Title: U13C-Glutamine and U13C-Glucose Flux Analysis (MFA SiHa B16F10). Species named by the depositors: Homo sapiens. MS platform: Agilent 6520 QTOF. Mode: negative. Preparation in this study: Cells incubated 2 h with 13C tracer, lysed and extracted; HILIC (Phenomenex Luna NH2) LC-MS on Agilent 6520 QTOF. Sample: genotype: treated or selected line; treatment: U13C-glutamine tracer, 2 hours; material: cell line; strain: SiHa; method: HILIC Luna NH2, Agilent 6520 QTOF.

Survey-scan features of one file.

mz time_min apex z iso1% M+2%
314.900 31.82 1.1e3 - - -
193.054 31.84 2.7e3 - - -
249.030 31.84 1.9e3 - - -
194.904 31.85 1.9e3 - - -
195.036 31.85 1.1e3 - - -
536.804 31.85 1.0e3 1 41 -
413.860 31.85 1.0e3 - - -
177.039 31.87 2.0e3 - - -
261.127 31.92 9.6e2 - - -
465.153 31.94 1.4e3 - - -
233.044 31.94 1.4e3 - - -
194.930 31.95 2.2e3 - - -
846.617 31.95 1.4e3 - - -
361.188 31.95 1.1e3 - - -
339.900 31.95 1.0e3 - - -
330.918 31.99 1.2e3 - - -
272.101 31.99 1.0e3 - - -
465.147 32.00 1.3e3 - - -
277.120 32.00 1.1e3 - - -
847.629 32.02 9.7e2 - - -
264.007 32.07 1.5e3 - - -
120.038 32.12 2.9e3 - - -
261.059 32.12 1.9e3 - - -
691.976 32.12 1.8e3 - - -
237.091 32.12 1.5e3 - - -
968.000 32.12 1.3e3 - - -
1176.237 32.12 1.3e3 - - -
119.136 32.12 1.1e3 - - -
983.998 32.12 9.6e2 - - -
176.927 32.15 1.0e3 - - -
196.904 32.17 1.3e3 - - -
202.054 32.17 1.1e3 - - -
314.904 32.17 1.0e3 - - -
520.851 32.19 1.2e3 - - -
194.936 32.20 2.3e3 - - -
194.904 32.22 1.9e3 - - -
168.964 32.22 1.2e3 - - -
290.057 32.24 1.1e3 - - -
297.028 32.25 1.1e3 - - -
291.094 32.27 1.1e3 - - -
339.897 32.29 1.1e3 - - -
579.814 32.30 1.1e3 - - -
134.972 32.30 1.1e3 - - -
465.162 32.34 1.6e3 - - -
330.991 32.34 1.2e3 - - -
311.904 32.35 1.2e3 - - -
306.076 32.39 1.5e3 - - -
325.031 32.40 1.6e3 - - -
235.181 32.42 1.6e3 - - -
265.005 32.42 9.6e2 - - -
249.030 32.45 1.9e3 - - -
291.100 32.45 1.4e3 - - -
192.068 32.47 1.4e3 - - -
443.130 32.47 1.2e3 - - -
357.995 32.47 1.1e3 - - -
460.969 32.47 9.6e2 - - -
195.033 32.49 1.3e3 - - -
465.153 32.52 1.4e3 - - -
413.871 32.52 9.9e2 - - -
457.832 32.55 1.3e3 - - -
334.142 32.57 1.8e3 - - -
314.898 32.57 1.1e3 - - -
409.240 32.59 1.4e3 1 34 -
355.998 32.59 9.9e2 - - -
370.866 32.60 1.7e3 - - -
254.906 32.62 1.1e3 - - -
176.929 32.62 9.9e2 - - -
177.040 32.64 2.0e3 - - -
297.028 32.64 1.5e3 - - -
270.881 32.64 1.4e3 - - -
443.136 32.65 1.1e3 - - -
325.026 32.67 1.4e3 1 31 -
198.954 32.67 1.1e3 - - -
579.817 32.67 9.9e2 - - -
312.984 32.69 1.6e3 - - -
448.988 32.69 1.4e3 - - -
233.046 32.72 1.6e3 - - -
277.120 32.72 1.1e3 - - -
358.877 32.74 1.1e3 - - -
260.922 32.75 1.3e3 - - -
192.903 32.77 1.1e3 - - -
265.004 32.77 1.0e3 - - -
339.896 32.77 1.0e3 - - -
379.908 32.80 1.5e3 - - -
325.030 32.80 1.5e3 - - -
171.138 32.82 1.2e3 - - -
234.924 32.89 2.0e3 - - -
370.868 32.90 1.6e3 - - -
407.157 32.90 1.0e3 - - -
202.053 32.90 1.0e3 - - -
334.144 32.94 1.2e3 - - -
177.041 32.95 2.4e3 - - -
209.067 32.95 1.5e3 - - -
138.936 32.95 1.1e3 - - -
173.076 32.99 1.3e3 - - -
330.994 32.99 1.0e3 - - -
234.922 33.00 1.8e3 - - -
958.971 33.02 1.0e3 - - -
409.239 33.04 1.3e3 - - -
367.243 33.04 1.2e3 - - -
192.904 33.07 9.6e2 - - -
277.121 33.10 9.6e2 - - -
409.244 33.14 1.6e3 - - -
293.891 33.15 1.9e3 - - -
173.076 33.17 1.3e3 - - -
177.039 33.19 2.3e3 - - -
443.129 33.20 1.1e3 - - -
312.985 33.24 1.5e3 - - -
192.068 33.24 1.3e3 - - -
306.077 33.27 1.4e3 - - -
261.059 33.29 2.0e3 - - -
691.973 33.29 1.6e3 - - -
314.901 33.29 1.2e3 - - -
1176.234 33.29 1.0e3 - - -
460.968 33.30 1.0e3 - - -
261.123 33.32 9.6e2 - - -
412.824 33.37 1.2e3 - - -
443.127 33.37 9.7e2 - - -
465.148 33.39 1.5e3 - - -
143.107 33.39 1.2e3 - - -
168.963 33.40 1.0e3 - - -
334.144 33.42 1.3e3 - - -
291.100 33.42 1.2e3 - - -
330.992 33.42 9.7e2 - - -
276.100 33.45 1.1e3 - - -
173.076 33.47 1.3e3 - - -
312.988 33.47 1.2e3 - - -
314.903 33.47 1.1e3 - - -
176.929 33.49 1.1e3 - - -
249.029 33.52 1.9e3 - - -
409.241 33.52 1.5e3 1 35 -
294.888 33.52 1.4e3 - - -
194.904 33.54 1.9e3 - - -
263.104 33.54 1.1e3 - - -
314.907 33.57 1.1e3 - - -
290.061 33.60 1.0e3 - - -
157.123 33.62 1.7e3 - - -
209.070 33.62 1.1e3 - - -
143.107 33.65 1.0e3 - - -
297.030 33.67 1.2e3 - - -
291.100 33.70 1.1e3 - - -
312.987 33.72 1.3e3 - - -
192.069 33.74 1.4e3 - - -
434.974 33.74 1.2e3 - - -
177.039 33.75 2.0e3 - - -
465.160 33.75 1.8e3 - - -
174.059 33.75 1.8e3 - - -
202.054 33.75 1.0e3 - - -
235.179 33.82 1.3e3 - - -
168.961 33.82 9.8e2 - - -
325.030 33.84 1.7e3 - - -
414.874 33.84 1.7e3 - - -
318.148 33.84 1.3e3 - - -
443.129 33.85 1.1e3 - - -
214.912 33.85 9.9e2 - - -
330.917 33.90 1.3e3 - - -
150.934 33.90 1.0e3 - - -
249.032 33.94 1.9e3 - - -
209.067 34.05 1.2e3 - - -
306.075 34.09 9.6e2 - - -
264.005 34.10 1.1e3 - - -
465.158 34.12 1.6e3 - - -
436.970 34.12 1.4e3 - - -
380.903 34.13 2.6e3 - - -
259.923 34.13 1.5e3 - - -
192.068 34.18 1.3e3 - - -
334.143 34.18 1.1e3 - - -
538.943 34.18 9.9e2 - - -
311.902 34.22 1.0e3 - - -
176.928 34.23 1.3e3 - - -
249.034 34.25 1.9e3 - - -
370.868 34.25 1.4e3 - - -
272.102 34.25 1.2e3 - - -
194.936 34.30 2.8e3 - - -
214.915 34.30 1.0e3 - - -
291.098 34.40 1.3e3 - - -
330.990 34.43 1.1e3 - - -
168.963 34.43 1.0e3 - - -
176.985 34.45 9.9e2 - - -
264.008 34.47 1.2e3 - - -
443.128 34.50 1.3e3 - - -
332.272 34.58 1.4e3 - - -
270.880 34.62 1.1e3 - - -
194.905 34.67 2.0e3 - - -
249.029 34.67 1.9e3 - - -
306.076 34.67 1.3e3 - - -
209.066 34.68 1.2e3 - - -
325.032 34.70 1.6e3 - - -
358.879 34.72 1.4e3 - - -
214.912 34.72 1.2e3 - - -
195.034 34.75 1.0e3 - - -
277.121 34.75 9.8e2 - - -
330.986 34.77 1.0e3 - - -
465.157 34.88 1.7e3 - - -
417.069 34.93 1.2e3 - - -
